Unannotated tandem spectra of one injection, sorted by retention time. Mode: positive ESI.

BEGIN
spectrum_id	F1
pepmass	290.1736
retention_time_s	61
ProductMz, Int.
110.0736, 21.4
120.0835, 25.4
122.0730, 21.1
131.0817, 100.0
132.0848, 19.4
132.1014, 47.9
155.0115, 17.1
157.1334, 28.8
168.9204, 18.8
170.9578, 19.9
180.9516, 17.4
181.0936, 17.9
182.0912, 19.9
194.8905, 17.1
197.9727, 18.5
203.1455, 22.5
204.0021, 17.4
206.9376, 17.7
218.9187, 18.2
228.8915, 18.2
231.9366, 17.9
238.0473, 18.5
249.9468, 20.2
254.0888, 17.7
259.9018, 18.2
268.9696, 17.1
270.8497, 17.7
270.9218, 17.1
END

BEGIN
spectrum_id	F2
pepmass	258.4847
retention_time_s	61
ProductMz, Int.
102.0751, 12.7
115.9680, 24.5
127.0515, 47.9
129.1020, 100.0
130.0881, 30.3
130.1084, 13.7
133.9791, 18.2
138.1306, 12.4
142.9839, 12.9
154.0717, 12.9
154.9570, 22.3
155.0406, 12.4
164.0550, 12.9
169.0928, 13.1
170.0638, 15.0
172.0786, 15.4
178.1250, 12.7
183.0674, 13.3
195.0712, 13.3
196.9268, 16.9
216.9305, 16.9
218.9355, 16.5
226.1575, 30.7
234.9438, 21.0
236.9479, 36.7
245.9387, 14.6
252.9480, 29.4
256.1678, 12.5
END

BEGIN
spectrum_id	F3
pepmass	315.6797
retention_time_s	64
ProductMz, Int.
114.0599, 51.5
120.0846, 45.5
127.0370, 38.3
129.1037, 100.0
141.0645, 41.3
141.1066, 65.3
147.1166, 40.7
152.0327, 40.1
158.0908, 59.9
173.1283, 69.5
178.0347, 40.1
180.9446, 43.1
186.0867, 55.7
200.9638, 41.9
209.0972, 38.3
237.1209, 59.3
238.0842, 52.1
242.9267, 42.5
248.8907, 58.7
253.0873, 40.7
262.1374, 70.7
267.9131, 40.7
271.9185, 45.5
278.9040, 83.3
284.1403, 40.1
296.9163, 77.8
298.1466, 41.9
308.9087, 44.3
END

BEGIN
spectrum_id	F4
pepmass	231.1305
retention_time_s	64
ProductMz, Int.
98.0932, 36.2
106.0624, 36.7
110.0634, 32.4
114.9693, 31.9
129.1005, 35.6
130.0665, 71.3
130.0870, 58.5
132.0839, 53.2
146.9207, 33.0
152.9508, 45.8
158.9274, 63.3
159.0911, 100.0
168.0841, 34.0
169.9283, 31.9
170.0606, 98.9
171.9167, 37.8
173.0302, 36.7
182.9409, 33.5
183.9166, 39.4
185.0249, 32.4
193.9415, 41.0
194.9147, 69.7
201.9521, 58.5
202.9517, 42.6
203.9651, 43.1
204.9522, 37.2
212.9197, 52.1
222.8734, 34.0
END

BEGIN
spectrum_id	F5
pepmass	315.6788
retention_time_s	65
ProductMz, Int.
115.0482, 37.4
141.1011, 55.5
147.1145, 86.8
158.0947, 48.9
158.9261, 35.2
168.0583, 39.6
169.1333, 36.3
170.0820, 39.6
173.1272, 68.7
174.0553, 35.7
183.0889, 35.7
185.0992, 52.2
187.0717, 36.8
203.1065, 35.2
207.9294, 35.2
216.1170, 36.8
217.1056, 38.5
244.1325, 39.0
245.1244, 36.8
246.9416, 39.6
251.9077, 39.6
258.1465, 36.3
262.1402, 100.0
278.9098, 78.0
283.1219, 37.9
284.1279, 81.3
295.9193, 39.6
305.9148, 35.7
END

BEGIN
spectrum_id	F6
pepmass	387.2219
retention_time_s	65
ProductMz, Int.
104.0552, 77.8
110.0709, 60.4
156.0802, 100.0
172.0733, 30.4
207.1237, 27.4
222.0423, 29.6
226.1572, 82.2
227.1160, 87.8
229.1656, 30.4
243.8893, 34.4
253.1284, 31.3
269.1310, 27.8
281.8932, 31.3
285.1588, 39.1
290.9039, 27.8
296.3486, 29.1
301.1472, 29.1
308.1641, 31.3
310.9164, 32.2
315.1558, 32.2
320.8783, 31.3
335.9408, 29.1
356.8855, 27.8
358.2064, 35.6
365.1478, 37.0
380.1884, 28.3
384.3636, 35.2
385.2004, 28.7
END

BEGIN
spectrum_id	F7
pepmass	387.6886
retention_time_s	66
ProductMz, Int.
104.0528, 47.7
116.0696, 51.0
129.0655, 31.1
129.0993, 45.7
144.0473, 28.2
156.0766, 100.0
184.1083, 27.8
209.1077, 38.6
226.1602, 47.7
227.1149, 65.6
239.1083, 27.4
247.1042, 32.0
251.9045, 37.4
256.7383, 28.2
260.9198, 27.4
267.0506, 31.5
267.9197, 29.9
273.0717, 49.0
276.8971, 27.4
278.9238, 32.8
287.9500, 29.1
294.9026, 66.4
304.0761, 29.1
318.9262, 32.4
324.9180, 28.2
325.0543, 28.6
348.3907, 28.2
352.8807, 35.3
END

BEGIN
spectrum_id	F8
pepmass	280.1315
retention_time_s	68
ProductMz, Int.
91.0537, 87.5
93.0448, 36.9
101.9484, 45.5
103.0526, 83.0
107.0505, 59.1
111.0448, 39.2
115.0546, 36.9
116.9883, 40.3
120.0820, 89.2
125.0707, 38.6
129.1046, 36.4
134.9285, 38.1
147.0928, 100.0
166.9250, 41.5
175.0862, 79.0
175.1150, 43.2
176.9026, 43.2
180.9034, 39.8
182.0627, 88.6
183.0588, 47.2
184.0651, 60.8
185.0709, 36.9
194.9169, 46.0
195.0679, 38.1
200.0725, 62.5
200.0766, 55.1
235.9303, 38.6
240.9332, 40.3
END

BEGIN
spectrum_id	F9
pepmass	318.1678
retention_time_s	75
ProductMz, Int.
124.0423, 72.9
141.0667, 100.0
146.0343, 54.2
156.9627, 51.7
159.0799, 78.8
166.9405, 66.1
167.0922, 64.4
170.0508, 54.2
173.0197, 50.8
186.0251, 52.5
193.9498, 57.6
196.1122, 53.4
196.9073, 60.2
212.9209, 52.5
213.9240, 54.2
217.8834, 68.7
229.9465, 54.2
231.9306, 55.1
237.1087, 52.5
240.9240, 56.8
254.9619, 55.9
259.9114, 55.9
260.9175, 56.8
269.9268, 54.2
278.9138, 83.9
284.8816, 51.7
298.9168, 53.4
299.9155, 53.4
END

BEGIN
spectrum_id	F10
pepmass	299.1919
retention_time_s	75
ProductMz, Int.
110.0719, 100.0
117.1002, 43.5
136.0613, 36.5
136.0786, 37.6
156.0772, 73.5
158.9261, 38.8
165.0507, 39.4
175.1282, 37.6
187.9765, 38.2
197.1084, 40.0
212.9254, 38.8
213.9385, 50.6
225.1017, 46.5
227.0735, 47.1
235.0751, 38.8
238.0432, 40.6
245.0687, 50.0
245.1248, 37.1
251.1123, 35.9
253.0999, 35.9
254.8857, 41.8
255.9003, 37.6
260.9230, 40.0
261.9124, 38.8
263.8793, 35.9
267.1287, 40.0
281.1752, 38.2
296.9211, 36.5
END

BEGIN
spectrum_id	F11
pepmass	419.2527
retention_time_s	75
ProductMz, Int.
111.0427, 54.2
131.0817, 54.2
142.1237, 93.2
145.0594, 100.0
156.0775, 76.3
157.1323, 59.3
166.0622, 60.2
167.1565, 54.2
171.0762, 83.1
186.1283, 55.1
186.9247, 55.1
189.0858, 55.9
194.1161, 66.1
207.0983, 61.9
210.0931, 56.8
241.0259, 61.0
244.0883, 61.9
286.0619, 69.5
293.3618, 61.0
302.1773, 67.8
309.9134, 60.2
330.8569, 59.3
331.2335, 57.6
347.3328, 55.1
350.3847, 55.1
366.1791, 70.4
368.3416, 66.1
369.8558, 60.2
END

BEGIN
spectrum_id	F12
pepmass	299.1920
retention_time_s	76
ProductMz, Int.
110.0937, 24.8
115.0888, 26.0
120.0104, 48.3
129.1041, 62.2
144.1285, 25.6
152.9556, 25.2
156.0765, 100.0
157.0816, 49.6
185.9139, 34.4
197.1671, 50.0
199.1862, 46.6
207.1295, 28.6
209.0271, 31.5
213.0922, 29.8
214.8827, 31.9
217.8335, 31.9
218.9541, 35.3
223.1053, 28.1
229.9103, 26.0
243.1066, 92.9
248.1597, 34.0
269.9305, 25.2
270.9250, 27.7
276.1785, 25.6
277.9076, 25.2
278.9046, 36.1
290.8990, 26.9
297.1097, 26.9
END

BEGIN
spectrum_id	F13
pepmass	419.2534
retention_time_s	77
ProductMz, Int.
110.0720, 42.0
133.9869, 26.0
152.1087, 32.3
159.1118, 29.0
185.1647, 100.0
186.1677, 28.6
189.0933, 41.6
200.0504, 24.8
208.1065, 41.6
209.1064, 41.2
227.1175, 43.7
230.1156, 28.6
236.0464, 27.3
271.9481, 31.9
272.9303, 27.7
275.1145, 24.8
276.7278, 33.2
280.8216, 34.0
281.0744, 28.6
302.8919, 47.5
306.8763, 26.0
307.8498, 25.2
320.9054, 43.3
323.8839, 31.9
350.1314, 29.0
354.8918, 27.3
358.8621, 26.0
366.1845, 24.8
END

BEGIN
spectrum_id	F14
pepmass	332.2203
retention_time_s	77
ProductMz, Int.
97.9947, 53.8
111.0721, 58.0
124.9772, 56.3
140.0670, 58.8
152.9518, 52.1
157.1323, 54.6
169.1023, 50.4
170.0742, 53.8
171.0619, 60.5
171.0891, 52.1
177.1073, 67.2
178.9360, 68.1
183.0459, 51.3
223.9026, 52.9
230.9314, 54.6
239.9333, 55.5
245.9106, 56.3
246.8728, 50.4
248.9221, 52.9
251.9203, 54.6
260.9616, 54.6
264.9311, 55.5
272.8826, 100.0
279.9152, 55.5
284.1096, 52.1
290.9038, 63.9
297.9095, 53.8
313.1451, 72.3
END

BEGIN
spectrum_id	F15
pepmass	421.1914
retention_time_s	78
ProductMz, Int.
157.1697, 16.1
173.1401, 18.3
185.1671, 49.5
207.0970, 100.0
209.1019, 20.0
213.1602, 31.0
227.1135, 22.7
236.9279, 16.3
238.1333, 18.8
239.1328, 16.5
251.1502, 16.1
261.1385, 16.5
302.1774, 17.9
309.9870, 15.4
314.0685, 17.0
320.1844, 18.6
331.1597, 16.7
333.6902, 18.6
338.8983, 19.7
340.1627, 16.5
342.8593, 17.0
344.7376, 17.0
357.2202, 15.6
361.1958, 17.7
365.3380, 18.3
365.8326, 16.3
401.2487, 29.3
418.2443, 15.4
END

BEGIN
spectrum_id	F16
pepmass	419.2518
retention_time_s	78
ProductMz, Int.
110.0708, 100.0
132.0668, 56.6
156.0761, 79.2
166.0699, 35.8
169.1333, 33.5
181.0614, 32.5
183.0889, 37.3
185.1638, 58.0
189.0860, 31.6
207.0996, 34.4
208.1073, 32.5
209.1027, 58.0
217.0786, 52.8
239.9333, 32.5
262.9329, 32.5
302.0320, 31.6
302.3365, 38.2
314.8555, 50.5
318.8729, 38.2
320.9018, 37.7
321.8937, 46.7
322.1845, 40.6
332.1759, 31.1
334.3741, 31.1
350.8728, 32.5
353.0459, 35.8
381.3534, 33.0
401.8349, 35.4
END

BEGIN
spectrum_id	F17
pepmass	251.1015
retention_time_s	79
ProductMz, Int.
57.0504, 47.4
97.9947, 31.2
110.0718, 100.0
112.0770, 35.9
117.9978, 55.7
133.9731, 33.9
134.9417, 43.8
144.9372, 32.8
157.0550, 33.9
162.9353, 38.0
164.9778, 38.0
165.9776, 35.9
172.1308, 34.9
180.0559, 37.0
180.9490, 38.5
182.9327, 32.3
185.9385, 33.3
188.9333, 37.0
191.9400, 33.3
194.9092, 70.8
196.9324, 31.8
198.8979, 33.3
200.9446, 55.7
212.9848, 32.8
216.9298, 73.4
232.1458, 31.8
234.9467, 84.9
249.1231, 34.9
END

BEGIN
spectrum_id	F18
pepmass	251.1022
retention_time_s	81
ProductMz, Int.
110.0728, 55.1
111.0742, 52.3
125.0507, 30.4
136.1031, 29.0
138.0744, 30.4
142.9958, 33.6
156.9727, 30.8
159.9288, 28.5
162.9377, 61.2
164.9765, 29.9
170.0975, 32.7
173.9345, 34.6
181.1043, 43.0
183.0647, 38.8
186.1256, 30.8
190.9304, 46.3
191.0340, 41.6
194.0496, 30.8
197.9475, 34.6
198.9379, 74.8
200.0363, 34.1
200.9493, 35.1
201.9436, 30.8
209.1192, 30.8
216.9310, 49.1
232.9251, 29.0
234.9398, 100.0
248.9326, 30.8
END

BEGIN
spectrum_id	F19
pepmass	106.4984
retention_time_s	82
ProductMz, Int.
56.4985, 34.0
97.9927, 100.0
END

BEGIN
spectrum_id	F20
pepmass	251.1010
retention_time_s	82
ProductMz, Int.
101.0742, 50.3
110.0732, 63.5
120.0388, 45.3
121.9939, 54.0
143.9980, 45.3
145.0151, 46.7
152.0597, 43.1
154.9619, 48.2
158.0767, 62.1
167.9113, 73.0
178.9893, 43.1
179.9182, 46.0
180.2135, 52.5
183.0916, 48.9
188.0720, 45.3
191.9428, 91.3
192.9484, 46.7
194.9110, 77.4
199.9462, 46.7
200.9476, 78.8
208.9580, 44.5
212.9180, 46.7
213.9385, 50.3
215.1308, 45.3
216.9339, 76.7
220.0716, 47.4
234.9464, 100.0
246.0386, 50.3
END

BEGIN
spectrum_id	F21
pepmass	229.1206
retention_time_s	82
ProductMz, Int.
95.0443, 42.0
95.0831, 37.3
97.9927, 39.3
100.9351, 100.0
110.0739, 42.7
115.0568, 40.0
116.9323, 69.3
119.0530, 39.3
120.0815, 67.3
130.9997, 38.0
132.9201, 41.3
134.9409, 38.7
135.9522, 38.0
137.0590, 40.7
139.0842, 40.7
142.0692, 48.7
143.0101, 37.3
148.9710, 38.0
155.0635, 42.7
155.9172, 65.3
158.9763, 79.3
162.0106, 69.3
164.9254, 41.3
173.9398, 51.3
177.9099, 40.7
194.9025, 49.3
200.9465, 93.3
205.9453, 49.3
END

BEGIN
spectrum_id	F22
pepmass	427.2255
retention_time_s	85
ProductMz, Int.
110.0729, 100.0
129.1026, 64.1
130.0875, 44.3
147.1145, 58.1
148.1172, 41.9
223.1569, 64.6
241.0815, 39.5
251.1029, 35.9
251.1526, 54.5
288.1324, 43.1
291.1503, 36.5
297.0891, 44.9
304.9687, 41.3
314.9685, 42.5
322.3474, 43.1
325.1656, 46.1
327.3836, 36.5
338.2464, 36.5
344.1651, 41.3
358.0821, 38.3
362.8628, 38.3
367.8033, 36.5
369.1557, 37.1
377.8365, 38.3
382.8823, 38.3
391.3520, 37.7
397.3513, 36.5
405.3413, 40.1
END

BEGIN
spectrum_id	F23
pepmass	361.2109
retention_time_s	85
ProductMz, Int.
110.0697, 100.0
132.1022, 59.2
144.9847, 38.8
149.1362, 48.4
157.1362, 54.2
176.1225, 45.8
177.0890, 40.1
183.1159, 41.4
188.1539, 42.0
208.0643, 40.8
209.0904, 40.8
233.8987, 46.5
237.1240, 38.8
244.9192, 42.0
260.0429, 47.1
260.9184, 81.5
269.9203, 41.4
270.9179, 42.0
272.8795, 42.0
273.8872, 42.7
274.8934, 82.8
284.8868, 41.4
290.9029, 39.5
308.9114, 40.8
313.2111, 50.3
320.8982, 45.8
329.9489, 51.6
330.8859, 50.3
END

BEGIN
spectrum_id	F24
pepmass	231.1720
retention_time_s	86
ProductMz, Int.
97.9907, 73.3
100.9642, 72.0
105.9415, 85.4
114.1066, 73.3
130.0667, 84.0
130.1060, 86.7
133.1015, 78.7
136.0845, 76.0
138.9669, 65.3
142.9554, 82.7
146.9182, 96.0
148.9079, 72.0
155.8973, 68.0
158.9312, 69.3
164.9254, 72.0
166.9456, 84.0
168.9265, 72.0
169.9263, 70.7
170.9593, 80.0
171.0411, 70.7
175.1203, 66.7
178.9041, 73.3
182.9382, 68.0
184.9491, 74.7
186.9438, 68.0
193.0971, 100.0
197.9447, 94.7
212.9198, 84.0
END

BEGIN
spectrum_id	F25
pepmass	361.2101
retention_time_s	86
ProductMz, Int.
130.0904, 59.4
134.9413, 58.5
157.1353, 81.2
175.1124, 56.6
188.0283, 56.6
200.9803, 59.4
213.1039, 64.2
242.9077, 67.9
244.1847, 67.0
254.8894, 80.2
260.8491, 61.3
261.0549, 80.2
261.9109, 66.0
262.9362, 63.2
263.0265, 61.3
269.9308, 57.6
270.8824, 60.4
280.8962, 61.3
287.1299, 60.4
290.9058, 59.4
292.9041, 100.0
301.1093, 58.5
323.1125, 60.4
323.8713, 73.6
327.8879, 58.5
329.3954, 68.8
330.3865, 57.6
330.8823, 69.8
END

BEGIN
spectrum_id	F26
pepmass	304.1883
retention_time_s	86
ProductMz, Int.
98.9774, 39.9
111.0281, 36.9
117.0722, 38.7
132.1022, 54.2
134.9400, 39.3
136.0748, 67.3
145.0952, 88.1
147.0654, 38.7
147.1089, 38.7
152.9568, 45.8
170.0119, 41.1
176.0565, 38.7
184.0030, 38.1
186.1209, 38.1
190.9432, 46.4
198.9091, 38.1
202.9205, 36.9
212.1201, 36.3
212.9168, 75.6
229.1475, 43.5
245.8952, 36.9
251.9424, 37.5
252.9005, 35.7
254.9270, 38.7
260.9230, 47.0
263.9067, 100.0
264.7594, 39.9
266.0011, 41.1
END

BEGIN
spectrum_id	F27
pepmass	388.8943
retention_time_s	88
ProductMz, Int.
149.0230, 50.8
182.0778, 49.2
183.1428, 51.6
212.0991, 49.2
228.8945, 46.1
238.1333, 56.2
250.1923, 55.5
254.8813, 58.6
292.9084, 51.6
294.9005, 100.0
299.9081, 52.3
300.8917, 58.6
300.9193, 46.9
311.0777, 46.9
312.9230, 94.5
314.8464, 47.7
316.8619, 48.4
320.3708, 50.0
322.3938, 56.2
328.8870, 51.6
330.3875, 61.7
338.8763, 93.0
341.2288, 46.1
350.8840, 62.5
360.2546, 63.3
361.8807, 49.2
368.8842, 54.7
370.8937, 79.7
END

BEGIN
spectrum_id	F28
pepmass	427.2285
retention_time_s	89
ProductMz, Int.
129.1011, 55.8
130.0903, 30.7
195.0990, 31.2
215.1384, 32.1
223.1591, 100.0
224.1582, 65.1
251.1526, 47.4
253.1158, 30.7
276.1588, 63.2
287.1603, 30.7
300.9055, 28.8
312.7437, 32.6
315.2052, 30.2
320.9232, 31.2
323.8677, 29.3
326.3258, 30.2
329.6779, 30.7
331.2091, 56.3
332.2159, 36.7
333.3922, 33.5
339.0375, 36.7
342.3804, 28.8
352.1982, 93.5
353.1960, 51.6
362.1647, 40.5
368.8498, 35.8
386.3678, 28.8
418.2077, 62.8
END

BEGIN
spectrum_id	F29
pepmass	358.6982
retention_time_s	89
ProductMz, Int.
147.1089, 36.1
157.1337, 100.0
158.1418, 33.9
158.9939, 45.9
161.9891, 34.4
175.1256, 49.7
177.0879, 72.7
185.1298, 39.9
201.1252, 48.6
208.0298, 37.2
219.0837, 35.5
246.2478, 35.5
250.0601, 35.0
250.9389, 38.3
252.9132, 40.4
258.1459, 39.4
260.9134, 34.4
276.1586, 39.9
284.8541, 38.8
285.0160, 35.5
294.8764, 50.8
299.9046, 65.0
308.9023, 37.2
309.1221, 37.2
312.3462, 36.6
328.8689, 37.2
331.3857, 39.4
348.1679, 39.4
END

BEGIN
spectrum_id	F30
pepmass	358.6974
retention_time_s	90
ProductMz, Int.
129.1015, 48.2
135.0279, 34.2
142.1237, 47.7
147.1157, 32.7
157.1345, 35.2
177.0885, 100.0
185.1294, 67.3
187.1430, 46.7
188.9546, 32.7
227.1008, 40.2
241.1332, 33.7
251.9128, 33.7
258.1078, 46.7
258.1377, 33.7
263.8826, 43.2
278.9319, 53.3
283.1331, 37.7
284.8917, 35.7
298.9168, 36.7
299.9085, 100.0
300.9077, 34.2
302.8987, 36.7
307.3716, 33.2
308.9098, 59.3
314.9085, 34.7
315.9831, 32.7
317.0984, 33.7
332.2993, 35.2
END

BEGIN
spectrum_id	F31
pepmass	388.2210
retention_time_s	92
ProductMz, Int.
132.1030, 36.5
141.0681, 70.5
149.0275, 30.5
186.0871, 100.0
203.1405, 38.4
212.9225, 30.1
225.1764, 30.5
230.9321, 31.5
238.0566, 31.5
241.0877, 31.5
243.1284, 31.5
249.0603, 31.0
260.9201, 33.0
269.1184, 31.0
272.8810, 30.5
272.9171, 31.0
281.9032, 31.5
283.1361, 30.1
286.8872, 39.4
291.9012, 34.0
319.8805, 35.5
326.4049, 32.0
330.3937, 31.0
334.1288, 39.4
334.8651, 32.5
352.8739, 47.8
370.8893, 97.0
376.9048, 32.5
END

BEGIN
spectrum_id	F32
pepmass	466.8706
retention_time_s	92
ProductMz, Int.
122.0246, 38.2
141.0628, 31.4
204.0931, 33.0
254.0571, 35.6
260.9166, 31.9
275.1079, 33.0
283.9117, 31.4
285.0698, 31.9
287.1198, 40.3
293.0585, 29.3
314.8661, 42.9
321.9008, 30.9
325.1584, 30.4
330.3973, 32.5
330.8859, 33.0
334.8610, 72.3
344.8965, 30.4
350.3474, 37.2
352.8716, 44.5
353.8686, 33.5
359.3976, 30.9
367.1776, 36.6
368.6740, 31.4
370.8834, 100.0
372.8755, 62.8
376.8725, 39.8
388.9016, 57.1
427.4687, 29.8
END

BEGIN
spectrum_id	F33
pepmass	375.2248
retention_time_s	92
ProductMz, Int.
101.0722, 100.0
119.0856, 34.1
127.0931, 39.9
129.1023, 33.5
143.9995, 37.0
181.1364, 43.4
182.0456, 33.5
186.9628, 38.2
187.1433, 80.4
195.0829, 36.4
207.0836, 35.3
215.1453, 48.0
224.8954, 40.5
227.0675, 35.3
227.1184, 37.6
228.0702, 38.7
243.8675, 33.0
273.8978, 33.5
279.8852, 37.0
283.9251, 33.0
286.0922, 46.8
290.9004, 45.7
303.8818, 38.7
316.3759, 46.8
322.8657, 33.5
329.9004, 41.6
348.1159, 33.5
354.8817, 43.4
END

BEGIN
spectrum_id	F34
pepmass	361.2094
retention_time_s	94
ProductMz, Int.
129.1059, 49.4
145.0978, 50.0
152.0604, 56.7
157.1366, 100.0
173.1323, 37.8
199.1057, 47.6
218.0392, 38.4
230.0612, 39.0
230.9294, 38.4
233.9109, 50.6
243.9950, 43.9
249.1482, 38.4
261.9077, 38.4
263.8826, 36.6
264.0345, 40.8
271.9087, 62.8
273.8912, 56.7
274.8924, 45.7
295.9205, 42.7
299.9034, 37.8
301.8972, 39.6
305.9008, 36.6
308.9237, 38.4
312.8846, 67.7
318.8764, 44.5
325.8658, 42.7
328.9483, 40.2
330.9402, 40.8
END

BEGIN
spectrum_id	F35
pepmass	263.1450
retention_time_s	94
ProductMz, Int.
98.9763, 33.7
114.0577, 31.0
117.9697, 35.3
122.0202, 38.0
134.0169, 41.8
134.9377, 37.5
145.0475, 39.1
154.9818, 32.1
171.9246, 33.2
178.9200, 100.0
182.9812, 32.6
187.9274, 39.1
199.8956, 37.0
200.9239, 83.7
201.9263, 32.1
203.9651, 32.1
204.9327, 35.3
212.9275, 31.0
220.9386, 32.6
229.8801, 33.2
231.9154, 37.0
233.8987, 37.0
235.9211, 34.2
236.9526, 48.4
248.9422, 40.2
250.9420, 32.6
254.1173, 33.2
256.9679, 34.8
END

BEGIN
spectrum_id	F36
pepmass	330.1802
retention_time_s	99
ProductMz, Int.
113.0885, 55.1
115.0532, 56.8
118.0010, 54.2
129.1001, 81.3
162.9455, 54.2
166.0647, 56.8
175.1190, 78.0
192.0173, 55.9
207.9064, 58.5
215.0986, 59.3
220.8991, 65.2
221.9282, 57.6
227.8874, 54.2
248.8938, 57.6
252.9765, 59.3
253.1380, 55.9
258.8985, 88.1
264.8825, 53.4
266.9433, 64.4
267.9131, 54.2
268.9167, 55.1
278.1067, 77.1
279.9019, 68.7
282.9066, 55.9
290.9092, 65.2
296.9176, 55.9
299.9086, 100.0
309.2096, 58.5
END

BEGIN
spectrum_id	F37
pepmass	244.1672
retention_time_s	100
ProductMz, Int.
103.9678, 48.2
109.0261, 62.7
127.1447, 54.5
128.9509, 62.7
129.0707, 58.2
129.1039, 100.0
146.9110, 53.6
157.1049, 60.0
166.0955, 57.3
166.1212, 47.3
174.9702, 49.1
177.1356, 49.1
182.9382, 52.7
183.1487, 65.5
184.0300, 51.8
185.9003, 53.6
188.9792, 54.5
195.9227, 79.1
197.1615, 49.1
203.1020, 51.8
205.9653, 50.0
209.9315, 49.1
212.9183, 50.9
213.9217, 61.8
221.9260, 55.5
227.9410, 57.3
230.9273, 86.4
233.8257, 62.7
END

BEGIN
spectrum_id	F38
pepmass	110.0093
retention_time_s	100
ProductMz, Int.
57.8120, 9.7
97.9316, 75.8
98.9486, 100.0
END

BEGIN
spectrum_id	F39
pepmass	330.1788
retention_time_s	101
ProductMz, Int.
136.0079, 48.0
158.9663, 52.8
188.0747, 53.6
210.0873, 50.4
215.1366, 51.2
216.9356, 51.2
227.0974, 69.6
229.9989, 53.6
231.9397, 51.2
239.9087, 60.8
243.1414, 52.0
244.0976, 51.2
255.1049, 61.6
262.0269, 55.2
262.0881, 56.0
262.9168, 61.6
263.9193, 100.0
272.9019, 65.6
276.9231, 48.8
281.8978, 56.8
282.9154, 77.6
285.9037, 46.4
290.9007, 88.0
299.9013, 95.2
300.9090, 46.4
304.7776, 53.6
313.9063, 52.8
327.8988, 48.8
END

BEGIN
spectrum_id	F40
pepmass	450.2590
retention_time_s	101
ProductMz, Int.
145.0618, 40.6
181.0936, 43.9
191.1220, 41.9
217.1350, 66.2
227.1399, 100.0
291.1028, 41.2
291.8945, 41.2
306.8589, 42.6
313.1919, 43.2
313.8393, 41.2
315.9901, 43.2
320.3388, 43.9
321.8973, 43.2
323.8964, 45.3
326.3797, 42.6
330.2155, 89.8
331.9475, 53.4
336.8877, 78.4
342.8409, 43.9
350.8878, 63.5
374.4091, 45.9
374.8906, 41.2
375.8738, 39.9
394.0180, 39.9
396.8477, 39.9
397.3474, 59.5
403.2045, 53.4
408.1751, 43.9
END

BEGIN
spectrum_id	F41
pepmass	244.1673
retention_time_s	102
ProductMz, Int.
110.0258, 20.3
120.0796, 22.4
129.1024, 100.0
141.1036, 40.6
143.9947, 22.4
145.9669, 20.3
154.9322, 21.3
161.9587, 23.1
163.9735, 31.1
165.0293, 22.0
181.1069, 24.1
181.9113, 22.7
182.0160, 20.3
182.9355, 19.6
183.9733, 20.3
186.9111, 21.0
188.9738, 22.7
196.9240, 21.7
196.9492, 26.2
200.9412, 21.3
210.1618, 22.4
212.9241, 22.0
221.9253, 39.2
223.0309, 21.0
228.1634, 26.2
230.9306, 23.4
235.1483, 20.3
239.9446, 22.4
END

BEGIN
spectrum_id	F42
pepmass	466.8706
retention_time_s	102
ProductMz, Int.
155.0833, 34.9
178.0506, 37.8
223.0101, 35.5
249.1262, 38.4
274.8901, 39.0
288.0581, 34.9
288.8998, 38.4
297.8374, 57.6
300.2017, 37.2
314.8536, 41.3
316.8524, 55.2
332.8637, 49.4
333.8502, 35.5
334.8667, 100.0
335.8751, 40.1
336.8596, 35.5
342.9367, 39.0
347.3976, 48.8
350.8244, 39.5
350.8766, 34.3
351.1711, 41.9
352.8732, 68.0
354.8746, 43.6
368.8847, 52.3
370.8866, 76.2
373.4277, 40.7
437.2139, 36.6
463.0526, 37.2
END

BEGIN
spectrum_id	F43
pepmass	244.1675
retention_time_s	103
ProductMz, Int.
101.9504, 35.6
112.0770, 38.0
120.0802, 38.0
127.0885, 41.1
129.1035, 65.6
134.9423, 100.0
143.9780, 48.5
147.0769, 62.6
154.1207, 36.2
161.9233, 47.9
162.9963, 35.6
171.9663, 39.9
173.9135, 36.8
176.9071, 38.6
183.0728, 38.6
193.9525, 44.8
194.9469, 46.0
196.9194, 38.0
203.9111, 37.4
208.8890, 43.6
216.9444, 39.3
217.1174, 36.2
221.9218, 75.4
222.9240, 42.9
223.9414, 38.6
226.2076, 34.4
239.9426, 69.9
240.0474, 37.4
END

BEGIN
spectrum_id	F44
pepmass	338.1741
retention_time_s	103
ProductMz, Int.
103.0616, 29.0
110.0748, 30.0
120.0826, 100.0
160.0773, 29.0
176.1040, 49.5
177.1074, 31.0
193.1082, 34.5
240.8838, 30.5
245.9293, 32.0
248.8624, 36.0
248.8876, 29.0
248.9190, 32.0
249.0666, 40.0
254.8878, 44.0
258.8753, 31.0
260.0879, 31.5
260.9179, 59.5
276.8994, 33.5
276.9077, 50.0
292.9052, 31.0
294.9148, 45.5
296.9245, 31.5
305.8734, 30.5
308.8982, 38.0
312.8810, 31.5
313.9063, 31.5
315.2088, 33.0
319.8866, 30.5
END

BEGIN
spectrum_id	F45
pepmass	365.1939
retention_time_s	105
ProductMz, Int.
100.0583, 48.2
101.0302, 42.5
120.0780, 46.8
128.1079, 71.2
129.1023, 46.0
150.0905, 51.1
153.0798, 43.2
159.0039, 44.6
188.9191, 42.5
192.0779, 44.6
212.9354, 51.1
218.9276, 47.5
228.9668, 54.7
229.9556, 44.6
231.8851, 42.5
233.8683, 47.5
249.8776, 43.2
283.8882, 44.6
290.8957, 48.2
300.8896, 42.5
304.9131, 59.0
305.8640, 100.0
314.8944, 52.5
315.8645, 43.9
319.3671, 51.1
324.8785, 54.0
337.3978, 51.1
338.9119, 74.8
END

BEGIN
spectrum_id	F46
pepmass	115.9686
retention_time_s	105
ProductMz, Int.
97.9612, 100.0
97.9927, 98.2
98.9723, 96.5
106.9620, 98.2
110.9756, 87.7
END

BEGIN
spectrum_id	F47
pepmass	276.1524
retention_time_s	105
ProductMz, Int.
99.9886, 55.1
101.0702, 44.3
103.0546, 35.7
110.0697, 74.1
112.0891, 100.0
134.9400, 55.7
135.9429, 35.7
136.9449, 53.0
140.0803, 63.8
150.0612, 40.6
152.9513, 84.3
162.9354, 56.7
163.9441, 45.9
166.0856, 54.1
170.9620, 67.0
195.9157, 42.7
204.9341, 54.1
209.0950, 59.5
232.9243, 44.3
239.9172, 38.9
239.9347, 53.5
240.1455, 44.9
240.9394, 42.2
251.1123, 95.7
262.1638, 48.1
262.9362, 42.7
263.1556, 44.3
268.1432, 69.7
END

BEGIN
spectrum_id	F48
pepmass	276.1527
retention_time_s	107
ProductMz, Int.
101.0713, 66.2
112.0851, 49.0
120.0834, 100.0
126.0855, 34.3
129.0647, 39.0
143.9207, 34.8
148.1220, 32.9
152.9518, 35.7
154.0812, 37.1
166.0876, 34.3
175.1185, 73.8
182.0402, 33.3
188.9710, 37.1
194.9092, 60.5
195.9123, 40.5
198.9599, 37.1
209.0921, 55.2
215.1161, 33.8
230.9331, 91.4
232.9278, 40.5
234.9547, 49.5
237.1167, 38.6
237.9614, 39.0
248.9367, 39.0
251.1123, 61.9
262.1581, 47.6
268.1413, 55.7
269.1502, 34.8
END

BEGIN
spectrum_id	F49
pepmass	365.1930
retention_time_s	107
ProductMz, Int.
98.0597, 56.5
128.1094, 93.9
132.1007, 100.0
152.0670, 66.1
170.0803, 56.5
182.1154, 58.3
188.0944, 53.9
196.9101, 53.9
230.1366, 57.4
230.9224, 53.0
237.0995, 53.9
241.8763, 52.2
247.9465, 57.4
248.9315, 56.5
258.8792, 70.5
268.9827, 59.1
274.8670, 73.9
278.8872, 64.4
280.9016, 58.3
290.9001, 63.5
305.8607, 67.8
311.8856, 66.9
317.8680, 53.9
324.1042, 83.5
328.8930, 53.0
335.8532, 63.5
341.2325, 53.0
341.8835, 60.0
END

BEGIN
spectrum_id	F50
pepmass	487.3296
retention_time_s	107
ProductMz, Int.
129.1038, 34.1
136.0311, 34.7
161.0937, 43.1
183.1477, 52.7
185.1684, 41.3
212.1781, 37.1
259.2060, 42.5
260.1616, 43.7
279.8885, 38.3
294.9046, 65.9
295.9582, 35.3
312.9149, 100.0
314.2731, 32.3
315.1770, 32.3
332.9200, 37.7
358.0293, 32.9
368.0782, 37.1
372.6628, 35.3
375.8777, 38.3
378.9011, 37.1
389.8730, 32.9
395.0972, 35.3
401.1570, 37.1
423.7939, 32.9
428.8596, 49.7
434.9032, 34.7
449.7872, 38.3
455.8220, 34.1
END

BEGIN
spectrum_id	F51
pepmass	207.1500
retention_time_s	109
ProductMz, Int.
98.9961, 58.4
100.9502, 38.9
110.9798, 44.2
116.0023, 47.8
117.9265, 47.8
120.9498, 59.3
122.0950, 44.2
122.9510, 84.1
134.9447, 32.7
138.9594, 38.1
140.9615, 52.2
146.9713, 33.6
154.8232, 62.0
154.9842, 43.4
156.9827, 80.5
157.0151, 34.5
158.9727, 100.0
161.9385, 54.9
162.9328, 61.1
164.9765, 46.9
174.9651, 52.2
176.8946, 39.8
178.9174, 42.5
182.9409, 55.8
184.9707, 45.1
185.0465, 57.5
191.9621, 35.4
196.9436, 36.3
END

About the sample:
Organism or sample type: Homo sapiens
Instrument: maXis
Preparation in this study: Mucus samples analysed by UPLC-MS/MS on a maXis QTOF instrument.
Material: sinus mucus
Study: CF sinusitis samples
